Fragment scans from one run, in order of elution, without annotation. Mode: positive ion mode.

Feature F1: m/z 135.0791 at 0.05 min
mz,intensity
93.0448,100
94.0526,88
135.0793,57
84.0319,9
95.0605,3
83.0242,3
95.0557,2

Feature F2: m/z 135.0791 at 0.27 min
mz,intensity
93.0448,100
94.0527,89
135.0793,58
84.0320,9
83.0242,3
95.0558,3
95.0606,2
68.0372,2

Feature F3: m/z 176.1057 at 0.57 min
mz,intensity
135.0792,100
134.0714,43
176.1058,42
82.0527,20
108.0683,12
94.0526,10
95.0605,9
153.0897,5
93.0448,4
83.0604,4
136.0824,4
161.0822,4
120.0556,3
136.0636,2

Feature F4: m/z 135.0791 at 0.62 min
mz,intensity
93.0448,100
94.0526,91
135.0792,59
84.0320,10
95.0605,3
83.0242,3
95.0556,2

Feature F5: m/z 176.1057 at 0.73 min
mz,intensity
135.0792,100
176.1058,42
134.0714,41
82.0527,20
108.0682,12
94.0526,11
95.0605,8
153.0897,6
93.0448,5
161.0827,4
136.0825,4
83.0605,4
136.0633,3
120.0559,2

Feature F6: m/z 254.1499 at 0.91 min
mz,intensity
192.0658,100
174.0551,22
213.9228,12
90.9767,7
148.0394,7
193.0691,6
146.0598,3
226.9550,3

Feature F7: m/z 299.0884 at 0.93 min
mz,intensity
299.0890,100
227.0319,41
101.0032,33
90.9766,17
87.0443,4
197.8924,4
220.9058,3
237.9098,3
175.0393,3
84.9600,3

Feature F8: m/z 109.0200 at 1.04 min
mz,intensity
86.0036,100
87.0042,87
95.0089,40
76.9985,20
56.9653,11
96.0096,9
77.9992,9
79.0214,9
63.9982,4
62.0188,3
72.9373,2
90.9475,2

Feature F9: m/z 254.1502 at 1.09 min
mz,intensity
192.0657,100
174.0554,21
213.9228,14
90.9769,6
193.0695,6
183.9125,2
231.9337,2
148.0398,2
146.0604,2
226.9556,2

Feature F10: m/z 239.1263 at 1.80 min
mz,intensity
239.1259,100
89.0600,30
165.0549,28
215.9207,11
84.9601,10
55.9349,7
62.9540,6

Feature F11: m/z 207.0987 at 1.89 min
mz,intensity
84.9599,100
184.9694,68
143.9969,46
207.0986,23
125.9864,23
102.9705,19
174.9850,14
149.0601,8
73.0651,8
179.0711,7
120.9810,4
148.0864,4
183.9912,4
165.1125,3

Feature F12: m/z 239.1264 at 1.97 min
mz,intensity
239.1256,100
89.0597,16
84.9599,8
216.9499,7
50.0558,3
50.9086,3

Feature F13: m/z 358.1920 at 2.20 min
mz,intensity
193.1056,100
192.1020,76
358.1917,53
166.0945,20
165.0913,20
194.1076,14
145.0844,4
144.0805,3
146.0876,3

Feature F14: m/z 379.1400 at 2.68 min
mz,intensity
319.1153,100
379.1364,76
111.0805,57
149.0205,8
168.8727,6

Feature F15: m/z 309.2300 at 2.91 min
mz,intensity
59.0496,100
293.1013,54
117.0911,15
286.9252,5
57.0340,3
279.1886,2
63.0812,2
83.8652,2
82.9210,2

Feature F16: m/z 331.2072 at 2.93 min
mz,intensity
331.2087,100
123.0444,12
133.0658,10
163.0756,6
149.0603,6
107.0490,5
143.1703,3
183.1582,2

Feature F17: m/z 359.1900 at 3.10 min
mz,intensity
193.1053,100
192.1022,69
194.1078,69
359.1951,45
166.0941,22
165.0913,18
195.1107,11
167.0972,11
167.0701,3
293.9570,3
252.9675,3
136.0600,2
105.9981,2
55.8935,2

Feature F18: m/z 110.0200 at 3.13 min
mz,intensity
87.0042,100
88.0043,16
77.9990,11
56.9653,10
96.0094,10
97.0096,9
79.0180,8
86.0030,7
88.0232,6
72.9374,2
95.0086,2

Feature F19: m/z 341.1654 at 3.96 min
mz,intensity
296.1389,100
324.1348,63
193.0858,32
167.0704,24
107.0492,20
206.9288,9
161.0599,9
133.0651,8
325.1380,6
224.9395,6
187.1109,6
341.1649,6
207.1016,6
191.0701,5

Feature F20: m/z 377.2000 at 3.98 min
mz,intensity
167.0704,100
107.0493,57
193.0859,46
168.0765,7
207.1006,7
301.8191,6
241.9923,6
154.1408,5
206.2005,5
127.0059,5
92.0482,5
78.9312,5

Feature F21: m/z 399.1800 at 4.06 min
mz,intensity
399.1779,100
129.0545,13
101.0597,13
111.0441,9
71.0859,7
305.9218,7
229.9203,6
57.9592,6

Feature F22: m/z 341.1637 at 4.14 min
mz,intensity
296.1390,100
324.1347,55
193.0863,32
167.0707,32
107.0492,25
297.1421,15
207.1013,14
133.0651,10
341.1636,10
206.9292,9
187.1127,7
325.1374,7
240.1134,4
161.0597,4

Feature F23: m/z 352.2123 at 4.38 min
mz,intensity
337.1313,100
336.1235,79
308.1283,57
231.0291,19
229.1247,18
231.0658,18
334.2034,17
233.0447,16
248.8236,14
287.0218,14
231.1685,14
113.9129,12
144.9636,12
53.9108,10

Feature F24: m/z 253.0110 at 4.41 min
mz,intensity
99.9870,100
136.0082,82
117.9977,77
58.9612,51
229.9955,46
211.9845,36
154.0194,21
95.0859,18
188.9693,17
165.0552,13
206.9791,13
115.9642,12
116.0020,11
90.9768,10

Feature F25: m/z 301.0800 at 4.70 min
mz,intensity
99.0442,100
301.0780,74
255.0784,59
283.0741,27
71.0495,20
237.0677,19
237.9092,9
95.0490,8
153.0182,8
265.0636,7
134.8297,4

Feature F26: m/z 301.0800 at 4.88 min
mz,intensity
99.0441,100
301.0832,94
255.0784,87
71.0495,23
283.0734,23
95.0492,15
237.0681,14
223.0527,14
265.0616,9
237.9095,9
193.0417,6
171.0213,5
201.0901,5
187.0755,5

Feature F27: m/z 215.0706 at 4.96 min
mz,intensity
215.0706,100
149.9610,36
150.9693,29
84.9600,24
132.9585,21
191.9718,18
176.9385,17
167.9718,16
90.9476,13
172.9773,12
158.9281,12
204.9339,9
187.0761,4
194.9487,3

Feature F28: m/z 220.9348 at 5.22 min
mz,intensity
90.9767,100
174.9854,28
198.0015,15
94.9016,4
87.9555,4
216.9972,3
191.1032,3
62.0679,3

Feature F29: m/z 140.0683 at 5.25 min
mz,intensity
140.0684,100
116.9661,79
56.9653,79
74.0967,57
116.9724,52
134.9963,21
98.9752,17
116.9850,17
80.9453,16
117.9664,5
86.0040,5
114.0893,5
57.9353,5
112.9668,4

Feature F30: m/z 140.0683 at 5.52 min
mz,intensity
140.0683,100
74.0967,69
56.9653,67
116.9660,45
116.9724,34
80.9453,13
116.9851,12
98.9758,11
134.9966,11
86.0037,7
111.9685,6
114.0890,6
57.9353,5
98.9843,5

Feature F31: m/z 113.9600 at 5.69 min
mz,intensity
71.0294,100
72.9375,64
90.9478,33
80.0346,21
96.0809,19
91.0010,14
55.9350,12
113.9638,9
90.0010,7
108.9584,5
99.0059,5
69.0703,5
84.9599,3
72.0811,3

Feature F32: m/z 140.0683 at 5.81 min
mz,intensity
140.0683,100
74.0967,64
56.9653,36
116.9660,31
116.9723,28
116.9852,10
134.9963,9
98.9750,8
86.0038,6
114.0891,6
80.9452,6
117.9664,5
111.9684,4
57.9353,4

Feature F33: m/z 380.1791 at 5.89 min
mz,intensity
380.1794,100
205.0506,20
219.0659,17
206.0578,16
191.0336,8
277.1063,4
58.0702,4
160.0515,4
52.0665,3
68.8986,3

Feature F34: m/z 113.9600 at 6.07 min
mz,intensity
71.0294,100
72.9375,53
80.0345,25
90.9477,22
96.0809,18
55.9349,11
91.0008,11
90.0007,7
100.0060,6
99.0061,5
79.0544,5
62.0242,5
108.9582,4
113.9637,4

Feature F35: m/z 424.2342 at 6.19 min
mz,intensity
379.1758,100
158.9643,25
90.9767,18
380.1780,7
288.9223,7
64.9778,7
347.1829,7
167.8480,5
153.0536,4
191.0337,4

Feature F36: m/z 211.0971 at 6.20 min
mz,intensity
155.0341,100
211.0983,91
193.0860,42
151.0388,29
85.0649,23
123.0441,22
99.9869,18
139.0392,17
199.0338,14
109.0648,13
58.9609,8
151.0757,7
147.9656,7
165.0914,6

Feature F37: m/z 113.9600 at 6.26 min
mz,intensity
71.0295,100
72.9375,55
90.9478,21
80.0346,19
96.0809,18
91.0009,16
55.9350,11
90.0009,9
113.9638,7
99.0062,5
62.0242,5
70.0657,3
79.0545,3
72.0811,2

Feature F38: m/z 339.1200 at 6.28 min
mz,intensity
307.0961,100
292.0716,61
308.0999,20
315.8842,13
214.0630,12
275.0681,9
339.1186,9
229.0495,8
276.0781,7
237.0902,7
186.8476,6
196.0303,6
123.8865,5
130.0889,5

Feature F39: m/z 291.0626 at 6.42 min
mz,intensity
291.0623,100
272.2368,18
182.0526,7
181.0497,4
227.9384,3
222.0837,3
233.1187,2
273.2406,2
136.0466,2
143.0309,2
53.9032,2
52.0329,1

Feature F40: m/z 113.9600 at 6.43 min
mz,intensity
71.0295,100
72.9375,50
80.0347,24
90.9478,24
96.0809,20
91.0011,14
55.9349,13
90.0009,7
113.9639,6
99.0062,5
70.0654,5
79.0545,5
100.0246,3
108.9583,2

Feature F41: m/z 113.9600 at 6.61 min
mz,intensity
71.0294,100
72.9374,54
90.9478,25
80.0346,21
96.0808,18
91.0010,15
55.9349,10
113.9638,7
99.0062,7
90.0008,7
62.0244,5
71.9294,4
69.0701,3
100.0245,3

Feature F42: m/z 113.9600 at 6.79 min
mz,intensity
71.0294,100
72.9374,49
90.9477,23
80.0346,18
96.0809,16
55.9349,14
91.0010,13
90.0008,7
113.9638,7
100.0059,6
70.0654,5
99.0061,3
62.0243,2
100.0243,2

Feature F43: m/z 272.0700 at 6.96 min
mz,intensity
272.0674,100
254.2478,54
195.1382,53
255.1591,39
228.0406,9
84.9598,9
192.9112,8
213.0900,7
95.0858,7
220.9067,7
107.0147,6

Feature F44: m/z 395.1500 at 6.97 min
mz,intensity
299.0546,100
272.0676,55
287.0908,46
300.0587,45
331.0814,39
288.0947,24
332.0848,9
273.0708,8
123.0438,7
271.0613,7
147.0438,7
124.0479,6
101.0731,4

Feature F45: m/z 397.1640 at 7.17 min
mz,intensity
397.1626,100
165.0549,68
233.0809,41
337.1410,10
234.0861,5
166.0595,4
181.8012,3
221.7544,2
83.1065,2
55.0635,2

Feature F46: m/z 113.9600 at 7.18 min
mz,intensity
71.0294,100
72.9375,41
80.0346,19
90.9479,18
91.0009,17
96.0807,16
90.0009,10
55.9349,10
62.0242,5
99.0064,5
71.9297,4
113.9639,4
100.0243,2
79.0544,2

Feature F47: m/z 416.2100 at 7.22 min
mz,intensity
339.9904,100
366.9769,54
355.0143,42
197.0811,34
340.9972,11
111.0807,7
356.3963,6
113.9302,6
62.0286,5

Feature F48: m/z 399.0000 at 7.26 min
mz,intensity
339.9900,100
366.9769,41
355.0143,15
389.0542,13
71.0858,12
324.9648,10
129.0546,6
320.0428,5
359.0435,4
340.9920,4
147.0650,4
111.0440,4
85.1013,4
255.2004,3

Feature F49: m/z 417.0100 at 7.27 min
mz,intensity
339.9903,100
366.9773,46
340.9977,36
355.0135,31
197.0808,22
111.0804,13
155.0701,6
320.0450,5
367.9803,4
338.9796,4
169.0863,3
164.8922,3
214.2298,3
123.0806,3

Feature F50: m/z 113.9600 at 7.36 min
mz,intensity
71.0294,100
72.9374,34
80.0346,23
96.0809,19
91.0009,15
90.9478,13
90.0009,10
55.9349,8
113.9638,5
99.0062,5
100.0060,5
70.0653,5
62.0242,3
79.0545,3

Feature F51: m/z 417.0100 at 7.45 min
mz,intensity
339.9900,100
366.9768,52
340.9967,33
355.0135,28
320.0459,5
324.9655,3
341.0336,3
338.9837,3
383.0313,3
280.1375,3
87.0252,3
225.2779,3
87.8752,3
76.9670,2

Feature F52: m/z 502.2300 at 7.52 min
mz,intensity
457.1759,100
125.0234,43
229.0972,30
458.1785,8
160.0757,7
244.0980,6
325.2409,6
301.1739,6
324.1251,5
152.0807,5

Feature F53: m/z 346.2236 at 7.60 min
mz,intensity
223.0603,100
330.0987,26
331.1024,19
329.0912,18
80.9481,14
315.0776,7
301.0972,7
299.0833,6
302.0979,5
223.1327,5
269.1359,5
265.1820,4
151.0387,4

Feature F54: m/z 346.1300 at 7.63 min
mz,intensity
346.1263,100
330.0998,94
223.0604,64
301.0970,51
329.0916,40
331.1012,26
315.0775,20
299.0846,8
302.0999,7
284.0938,6
269.1413,6
80.9482,6
283.0944,6
310.0753,5

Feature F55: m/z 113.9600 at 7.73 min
mz,intensity
71.0294,100
72.9374,31
80.0346,20
90.9478,17
96.0808,14
91.0010,13
55.9349,10
90.0008,8
100.0244,5
113.9639,5
99.0060,4
62.0243,4
72.0811,4
70.0657,4

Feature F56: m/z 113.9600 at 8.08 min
mz,intensity
71.0294,100
72.9374,30
80.0347,21
91.0010,17
96.0808,16
90.9478,10
90.0007,10
55.9350,9
100.0060,6
62.0243,5
99.0060,5
100.0242,4
79.0546,2
108.9583,2

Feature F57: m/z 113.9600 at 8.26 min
mz,intensity
71.0294,100
72.9374,26
80.0346,24
96.0808,14
91.0009,14
90.0007,10
55.9349,10
90.9477,9
99.0061,7
62.0244,5
108.9585,4
70.0654,4
71.9297,2
113.9638,2

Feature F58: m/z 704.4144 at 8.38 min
mz,intensity
318.2791,100
300.2682,17
319.2825,12

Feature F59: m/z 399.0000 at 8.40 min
mz,intensity
339.9906,100
366.9771,43
355.0148,25
340.9944,12
231.0290,9
71.0859,8
320.0438,8
163.0391,4
339.9506,4
324.9666,4
358.0672,3
338.9828,3
147.0649,3
85.1014,3

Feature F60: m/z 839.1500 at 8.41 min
mz,intensity
409.1259,100
83.0492,17
410.1277,11
225.0158,10
207.0992,8
453.0104,6
309.0733,2
185.1175,2

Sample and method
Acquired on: Q-Exactive plus
Preparation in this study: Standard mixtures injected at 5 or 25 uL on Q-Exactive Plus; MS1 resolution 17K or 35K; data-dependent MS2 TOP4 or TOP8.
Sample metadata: dose: concentration level 2; material: NIH standard mixture; method: MS1 resolution 17K, TOP4; run type: standard
Project: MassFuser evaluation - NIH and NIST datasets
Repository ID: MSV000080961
